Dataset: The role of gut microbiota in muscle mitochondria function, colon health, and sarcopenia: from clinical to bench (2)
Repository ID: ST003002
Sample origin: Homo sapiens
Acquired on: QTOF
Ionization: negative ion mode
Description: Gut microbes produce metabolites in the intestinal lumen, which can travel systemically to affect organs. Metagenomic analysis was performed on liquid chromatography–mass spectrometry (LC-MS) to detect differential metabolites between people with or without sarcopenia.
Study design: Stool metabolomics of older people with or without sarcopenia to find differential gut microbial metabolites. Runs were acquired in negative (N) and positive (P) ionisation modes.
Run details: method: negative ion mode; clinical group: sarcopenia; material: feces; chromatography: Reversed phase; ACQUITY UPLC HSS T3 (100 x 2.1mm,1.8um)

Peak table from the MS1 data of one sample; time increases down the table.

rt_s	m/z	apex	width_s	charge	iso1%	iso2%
248	303.136	4.0e2	2	-	-	-
249	229.108	7.0e2	2	-	-	-
249	168.887	4.3e2	18	-	-	-
249	259.145	3.6e2	4	-	-	-
249	166.865	3.5e2	11	-	-	-
249	99.082	3.3e2	3	-	-	-
250	289.165	7.0e2	3	-	-	-
250	283.096	3.7e2	3	-	-	-
250	275.177	2.9e2	7	-	-	-
250	291.126	5.0e2	4	-	-	-
250	198.907	4.7e2	16	-	-	-
250	256.821	3.7e2	6	-	-	-
250	281.247	3.1e2	6	-	-	-
251	222.831	6.1e2	44	-	-	-
251	197.903	4.6e2	17	-	-	-
251	213.113	4.5e2	47	-	-	-
251	201.889	4.0e2	10	-	-	-
251	201.025	3.2e2	2	-	-	-
251	553.335	3.0e2	2	-	-	-
251	217.850	4.2e2	26	-	-	-
251	359.207	4.0e2	5	-	-	-
251	119.947	3.2e2	17	-	-	-
251	257.139	2.7e2	4	-	-	-
252	245.139	6.7e2	5	-	-	-
252	258.819	3.6e2	9	-	-	-
252	299.129	6.0e2	3	-	-	-
252	628.387	5.0e2	2	-	-	-
252	265.108	4.9e2	3	-	-	-
252	315.087	3.4e2	3	-	-	-
252	254.948	2.7e2	3	-	-	-
253	170.885	4.3e2	19	-	-	-
253	243.898	3.9e2	16	-	-	-
253	231.124	3.7e2	4	-	-	-
253	983.990	3.4e2	15	-	-	-
253	189.858	2.9e2	8	-	-	-
253	319.190	9.6e2	3	-	-	-
253	301.144	8.3e2	3	-	-	-
253	187.861	4.1e2	18	-	-	-
253	364.139	4.0e2	2	-	-	-
253	392.098	3.5e2	2	-	-	-
254	329.102	4.1e2	5	-	-	-
254	337.121	3.7e2	2	-	-	-
254	345.153	3.3e2	2	-	-	-
255	145.863	3.3e2	13	-	-	-
255	241.107	3.1e2	3	-	-	-
255	160.811	4.3e2	5	-	-	-
256	271.154	5.5e2	7	-	-	-
256	209.082	4.9e2	3	-	-	-
256	307.166	9.9e2	4	-	-	-
256	259.049	8.9e2	3	-	-	-
256	273.134	5.3e2	2	-	-	-
256	475.964	3.3e2	2	-	-	-
256	173.118	3.2e2	11	-	-	-
256	113.989	2.9e2	5	-	-	-
257	183.064	5.6e2	4	-	-	-
257	149.009	4.8e2	2	-	-	-
257	262.025	4.4e2	2	-	-	-
257	194.955	3.1e2	10	-	-	-
257	159.069	2.7e2	6	-	-	-
257	291.902	9.2e2	3	-	-	-
257	177.845	5.2e2	30	-	-	-
257	313.949	3.7e2	3	-	-	-
258	1036.992	2.7e2	11	-	-	-
258	281.248	3.2e2	7	-	-	-
259	635.307	9.0e2	4	1	47	-
259	243.124	8.8e2	4	-	-	-
259	1039.610	4.5e2	3	-	-	-
259	271.155	3.9e2	12	-	-	-
260	293.102	5.9e2	2	-	-	-
260	120.076	5.5e2	3	-	-	-
260	288.969	5.4e2	2	-	-	-
260	295.154	1.1e3	3	-	-	-
260	164.066	9.3e2	3	-	-	-
261	603.318	1.1e3	3	1	28	-
261	227.103	4.3e2	2	-	-	-
261	165.913	3.1e2	9	-	-	-
262	253.827	3.5e2	5	-	-	-
262	199.097	3.4e2	4	-	-	-
262	361.222	3.2e2	8	-	-	-
262	307.166	6.8e2	2	-	-	-
263	335.161	6.5e2	4	-	-	-
263	303.135	3.5e2	4	-	-	-
263	265.108	6.5e2	2	-	-	-
263	637.321	4.0e2	2	-	-	-
263	231.159	3.6e2	3	-	-	-
263	377.081	2.9e2	2	-	-	-
263	201.025	2.8e2	3	-	-	-
264	166.866	3.2e2	6	-	-	-
264	370.004	5.7e2	2	-	-	-
264	323.975	4.9e2	3	-	-	-
264	443.825	4.8e2	3	-	-	-
264	255.123	3.4e2	6	-	-	-
265	347.938	1.2e3	3	-	-	-
265	331.154	1.1e3	3	-	-	-
265	439.831	1.1e3	4	-	-	-
265	209.079	9.8e2	3	-	-	-
265	313.959	9.2e2	3	-	-	-
265	248.979	7.1e2	4	-	-	-
265	394.150	6.8e2	3	-	-	-
265	232.984	5.9e2	3	-	-	-
265	319.978	4.3e2	2	-	-	-
265	351.933	4.3e2	2	-	-	-
265	341.986	3.3e2	2	-	-	-
265	406.206	3.2e2	4	-	-	-
265	349.936	1.2e3	3	-	-	-
265	169.087	5.5e2	2	-	-	-
265	90.035	3.1e2	2	-	-	-
266	612.391	4.4e2	2	-	-	-
266	233.139	3.8e2	17	-	-	-
266	305.150	1.0e3	3	-	-	-
266	257.166	9.8e2	5	-	-	-
266	389.165	5.2e2	6	-	-	-
266	317.150	2.6e2	5	-	-	-
267	373.153	6.8e2	5	-	-	-
267	136.077	4.1e2	5	-	-	-
267	275.176	4.0e2	6	-	-	-
267	289.192	3.8e2	4	-	-	-
267	427.069	4.4e2	2	-	-	-
267	281.248	3.1e2	5	-	-	-
267	333.181	2.3e2	2	-	-	-
268	387.168	1.1e3	6	1	29	-
268	392.098	9.0e2	5	-	-	-
268	315.087	4.3e2	3	-	-	-
268	487.236	4.3e2	3	-	-	-
268	168.888	3.3e2	5	-	-	-
268	412.171	2.5e2	2	-	-	-
268	449.158	3.2e2	5	-	-	-
269	381.191	8.2e2	3	-	-	-
269	203.129	5.1e2	2	-	-	-
269	146.058	5.0e2	3	-	-	-
269	198.907	4.9e2	8	-	-	-
269	514.891	3.1e2	5	-	-	-
269	113.989	2.7e2	5	-	-	-
269	220.115	1.1e3	3	-	-	-
269	170.884	3.3e2	5	-	-	-
270	77.040	6.1e2	2	-	-	-
270	285.964	3.9e2	18	-	-	-
270	144.045	1.0e3	3	-	-	-
270	273.170	6.3e2	3	-	-	-
270	283.967	5.7e2	15	-	-	-
270	119.947	3.7e2	13	-	-	-
270	363.942	3.0e2	13	-	-	-
271	609.327	4.3e2	4	-	-	-
271	261.161	1.1e3	3	-	-	-
271	122.894	4.2e2	17	-	-	-
271	379.139	3.4e2	8	-	-	-
271	375.149	2.9e2	5	-	-	-
272	312.145	6.0e2	6	-	-	-
272	159.070	3.4e2	5	-	-	-
272	268.953	2.3e2	6	-	-	-
272	647.309	4.8e2	2	-	-	-
272	201.113	4.2e2	24	-	-	-
272	256.822	4.0e2	10	-	-	-
272	201.025	2.6e2	5	-	-	-
273	201.888	3.3e2	8	-	-	-
274	603.319	1.1e3	3	1	26	-
275	275.176	4.6e2	5	-	-	-
275	347.161	3.6e2	3	-	-	-
275	400.172	5.7e2	6	-	-	-
275	160.106	4.8e2	23	-	-	-
275	419.148	4.8e2	6	-	-	-
275	412.172	3.7e2	5	-	-	-
275	166.866	3.7e2	15	-	-	-
276	259.181	1.1e3	6	-	-	-
276	307.167	5.1e2	2	-	-	-
276	136.077	3.1e2	2	-	-	-
276	217.048	9.6e2	4	-	-	-
276	293.034	8.4e2	3	-	-	-
276	335.160	7.3e2	5	-	-	-
276	293.139	5.2e2	3	-	-	-
276	182.083	5.1e2	5	-	-	-
276	364.967	4.3e2	2	-	-	-
276	258.819	4.0e2	15	-	-	-
276	482.021	3.3e2	4	-	-	-
277	295.886	1.1e3	4	-	-	-
277	297.883	1.0e3	4	-	-	-
277	220.022	9.1e2	3	-	-	-
277	293.079	8.0e2	2	-	-	-
277	353.126	7.6e2	3	-	-	-
277	296.009	7.2e2	3	-	-	-
277	277.920	5.9e2	3	-	-	-
277	166.087	5.8e2	6	-	-	-
277	298.984	3.6e2	2	-	-	-
277	194.082	3.6e2	2	-	-	-
277	268.988	3.3e2	3	-	-	-
277	229.144	6.8e2	25	-	-	-
277	179.071	5.0e2	3	-	-	-
277	415.117	4.4e2	2	-	-	-
277	257.139	3.5e2	4	-	-	-
278	428.191	5.4e2	3	-	-	-
278	365.196	4.8e2	2	-	-	-
278	345.227	7.5e2	5	-	-	-
278	399.184	6.1e2	3	-	-	-
278	215.129	5.4e2	10	-	-	-
278	401.173	4.3e2	3	-	-	-
278	445.188	4.1e2	5	-	-	-
278	981.015	3.3e2	18	-	-	-
279	281.248	3.4e2	6	-	-	-
279	359.168	1.2e3	3	-	-	-
279	255.114	9.1e2	2	-	-	-
